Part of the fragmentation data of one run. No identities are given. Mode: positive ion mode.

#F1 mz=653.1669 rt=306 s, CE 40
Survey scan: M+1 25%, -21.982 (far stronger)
Ion m/z	I(rel)
70.0657	30.9
103.0137	43.7
104.9927	95.6
147.0032	52.2
300.9526	76.4
487.1384	31.9
509.1236	61.5
529.1518	73.1
532.6015	27.4
653.1672	100.0

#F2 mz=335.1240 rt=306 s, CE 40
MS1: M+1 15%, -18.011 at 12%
Ion m/z	I(rel)
70.0659	44.3
112.0872	18.2
234.9904	24.7
243.1132	19.3
271.1078	38.2
272.0910	22.6
289.1185	62.8
299.1022	21.5
317.1131	71.2
335.1218	100.0

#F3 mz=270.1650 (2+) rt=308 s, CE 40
Ion m/z	I(rel)
84.0815	11.6
112.1124	30.1
119.0495	17.6
129.1388	22.7
147.0442	96.5
155.1181	15.2
163.0753	13.2
191.0705	100.0
214.6589	10.0
349.2602	33.8

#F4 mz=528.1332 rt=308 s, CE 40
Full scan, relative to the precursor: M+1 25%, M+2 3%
Ion m/z	I(rel)
169.0469	3.3
185.0422	4.4
201.0374	3.4
203.0532	4.4
215.2025	3.8
259.0794	3.6
331.0994	3.5
347.0950	24.5
365.1054	8.9
528.1285	100.0

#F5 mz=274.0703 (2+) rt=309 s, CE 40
Ion m/z	I(rel)
98.9758	16.9
112.0872	13.2
127.0977	13.0
129.1137	10.9
147.0439	42.5
148.0477	22.2
185.0810	13.6
219.0186	10.0
256.1287	14.7
274.0706	100.0

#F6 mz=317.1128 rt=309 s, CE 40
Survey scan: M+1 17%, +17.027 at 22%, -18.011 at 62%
Ion m/z	I(rel)
187.1232	6.3
198.0914	8.1
215.1181	17.5
215.9849	8.4
229.0972	10.9
243.1129	31.4
257.0912	6.6
271.1077	74.9
299.1019	16.8
317.1162	100.0

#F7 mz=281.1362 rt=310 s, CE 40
Ion m/z	I(rel)
117.0333	4.0
120.0443	2.5
120.0657	7.1
136.0618	100.0
145.0282	14.9
162.0410	51.5
177.0548	33.7
215.0221	10.6
263.1405	5.2
281.1374	48.5

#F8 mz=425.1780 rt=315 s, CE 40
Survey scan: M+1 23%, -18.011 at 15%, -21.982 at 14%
Ion m/z	I(rel)
70.0657	0.9
72.0814	0.8
177.0550	0.5
188.0704	0.7
300.9698	1.3
367.1362	0.7
389.2438	0.7
407.2517	1.2
425.1775	100.0

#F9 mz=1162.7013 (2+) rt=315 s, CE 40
Ion m/z	I(rel)
213.4294	100.0
300.9588	25.3
417.9065	4.6
748.3736	5.1
1043.2616	4.8
1049.9890	5.6
1285.7264	5.0
1574.6553	5.6

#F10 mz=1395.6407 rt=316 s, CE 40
Ion m/z	I(rel)
300.9630	100.0
439.7234	34.3
661.9359	32.3
761.8085	30.2

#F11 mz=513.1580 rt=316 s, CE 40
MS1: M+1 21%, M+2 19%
Ion m/z	I(rel)
57.0151	2.4
57.0188	2.1
70.0657	0.9
109.0283	0.7
146.0598	1.4
188.0708	2.9
205.0967	1.8
300.9753	0.7
323.0898	1.2
513.1564	100.0

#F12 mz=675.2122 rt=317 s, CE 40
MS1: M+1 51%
Ion m/z	I(rel)
63.9618	4.5
70.0658	5.4
75.0247	4.9
116.0028	4.3
222.0570	4.5
300.9686	17.1
301.9343	4.6
449.6556	4.3
513.1526	5.3
675.2104	100.0

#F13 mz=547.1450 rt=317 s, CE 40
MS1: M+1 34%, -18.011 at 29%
Ion m/z	I(rel)
295.0605	100.0
321.0758	74.5
325.0708	60.4
349.0704	81.7
379.0814	97.7
427.1028	71.3
469.1130	63.9
511.1241	83.7
529.1342	65.9
547.1415	94.1

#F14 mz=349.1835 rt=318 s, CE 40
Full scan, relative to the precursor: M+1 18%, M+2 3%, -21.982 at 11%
Ion m/z	I(rel)
106.0285	0.8
147.0440	1.1
175.0393	0.8
187.0403	0.8
203.0337	0.9
214.0643	2.8
300.9614	0.8
303.1318	1.1
321.0772	0.9
349.1827	100.0

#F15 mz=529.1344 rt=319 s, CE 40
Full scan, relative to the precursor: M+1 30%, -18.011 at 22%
Ion m/z	I(rel)
295.0602	71.5
307.0605	33.9
321.0754	42.9
349.0699	44.2
379.0811	33.5
391.0807	41.3
409.0913	39.2
427.1032	34.9
511.1232	100.0
529.1282	66.1

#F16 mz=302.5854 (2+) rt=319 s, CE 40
Ion m/z	I(rel)
70.0659	22.1
84.0449	29.5
98.9757	30.0
155.0163	20.8
159.0917	22.5
221.0284	22.9
257.0392	34.2
266.0437	27.7
272.0439	100.0
272.5456	35.7

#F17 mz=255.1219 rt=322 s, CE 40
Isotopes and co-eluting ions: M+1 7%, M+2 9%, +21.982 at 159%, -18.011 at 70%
Ion m/z	I(rel)
109.0651	7.1
135.0441	10.2
153.0548	12.3
157.0103	7.0
179.1066	7.4
199.0600	7.1
216.1302	8.6
223.0947	8.3
237.1118	9.7
255.1205	100.0

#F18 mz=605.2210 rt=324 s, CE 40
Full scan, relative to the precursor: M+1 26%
Ion m/z	I(rel)
70.0656	1.1
175.0381	0.6
216.7582	2.7
216.7845	1.3
217.0164	0.6
227.0223	0.7
281.2527	0.6
300.9739	0.8
402.0966	0.7
605.2178	100.0

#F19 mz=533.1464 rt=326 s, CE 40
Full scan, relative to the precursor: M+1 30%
Ion m/z	I(rel)
189.0519	5.0
205.0457	4.2
213.8636	17.5
227.0526	43.5
245.0634	6.5
269.0611	2.9
300.9808	3.4
329.0843	47.8
335.0703	2.8
533.1406	100.0

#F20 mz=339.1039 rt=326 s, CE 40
Ion m/z	I(rel)
62.9824	3.2
81.0341	3.0
104.9927	17.5
117.0337	4.7
145.0285	18.3
149.0597	2.7
177.0546	44.6
215.8068	5.2
321.0966	6.4
339.1023	100.0

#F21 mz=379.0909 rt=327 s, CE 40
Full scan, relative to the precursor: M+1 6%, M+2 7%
Ion m/z	I(rel)
98.9758	100.0
116.9863	20.6
158.9966	72.2
171.0329	12.3
177.0073	29.4
189.0435	16.0
219.0180	15.9
231.0542	26.0
351.0959	51.9
379.0916	52.9

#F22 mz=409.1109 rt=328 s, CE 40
Ion m/z	I(rel)
300.9607	6.2
409.1114	100.0

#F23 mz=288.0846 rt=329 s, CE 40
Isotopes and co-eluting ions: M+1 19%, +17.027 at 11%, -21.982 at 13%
Ion m/z	I(rel)
72.0812	1.8
81.0338	1.7
90.9767	1.6
91.0546	1.6
127.0390	2.2
156.0810	2.1
216.2408	2.0
229.0977	2.5
257.0645	2.6
288.0845	100.0

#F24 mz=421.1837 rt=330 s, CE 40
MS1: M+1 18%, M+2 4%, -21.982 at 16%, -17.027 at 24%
Ion m/z	I(rel)
151.0391	1.3
234.9899	1.2
235.0603	2.5
277.0704	2.2
287.0971	2.5
329.1089	2.9
385.1619	3.7
403.1723	18.1
404.1753	1.1
421.1866	100.0

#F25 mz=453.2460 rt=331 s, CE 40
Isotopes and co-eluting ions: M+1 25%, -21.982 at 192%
Ion m/z	I(rel)
107.0493	4.9
214.0158	9.4
291.0499	1.8
300.9800	1.8
317.0293	2.6
379.0809	12.2
407.0755	11.1
408.0790	1.9
435.0692	7.2
453.2441	100.0

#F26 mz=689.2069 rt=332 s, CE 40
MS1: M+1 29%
Ion m/z	I(rel)
70.0654	7.9
228.0563	2.6
271.0424	3.7
300.9536	6.8
440.1400	3.4
441.1487	4.7
612.1831	3.7
645.2116	13.0
653.0248	2.8
689.2039	100.0

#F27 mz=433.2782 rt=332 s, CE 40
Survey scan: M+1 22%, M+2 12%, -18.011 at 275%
Ion m/z	I(rel)
213.7546	2.0
271.0594	2.2
300.9504	0.5
415.2586	0.8
433.2767	100.0

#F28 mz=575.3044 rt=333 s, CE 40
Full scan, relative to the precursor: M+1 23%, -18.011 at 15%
Ion m/z	I(rel)
63.9201	3.1
91.0547	12.0
119.0492	19.1
147.0440	20.1
175.0390	35.3
207.0653	77.4
208.0693	4.0
395.2422	3.4
413.2534	5.5
575.3050	100.0

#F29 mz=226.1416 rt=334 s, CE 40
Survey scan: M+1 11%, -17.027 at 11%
Ion m/z	I(rel)
194.1152	100.0
195.1185	3.4
226.1411	38.8

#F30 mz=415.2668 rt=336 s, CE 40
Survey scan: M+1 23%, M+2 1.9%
Ion m/z	I(rel)
215.9354	1.6
327.2141	3.2
355.2455	3.0
397.2562	0.5
415.2661	100.0

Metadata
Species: Triticum aestivum
Mass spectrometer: Thermo Q Exactive HF-X Orbitrap
Run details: strain: Zhengmai 7698; method: positive polarity, C18; material: grain; extract: 80% methanol; cultivar: ZM7698; chromatography: Reversed phase; Thermo Hypersil GOLD C18 (100 x 2.1mm, 1.9um)
Data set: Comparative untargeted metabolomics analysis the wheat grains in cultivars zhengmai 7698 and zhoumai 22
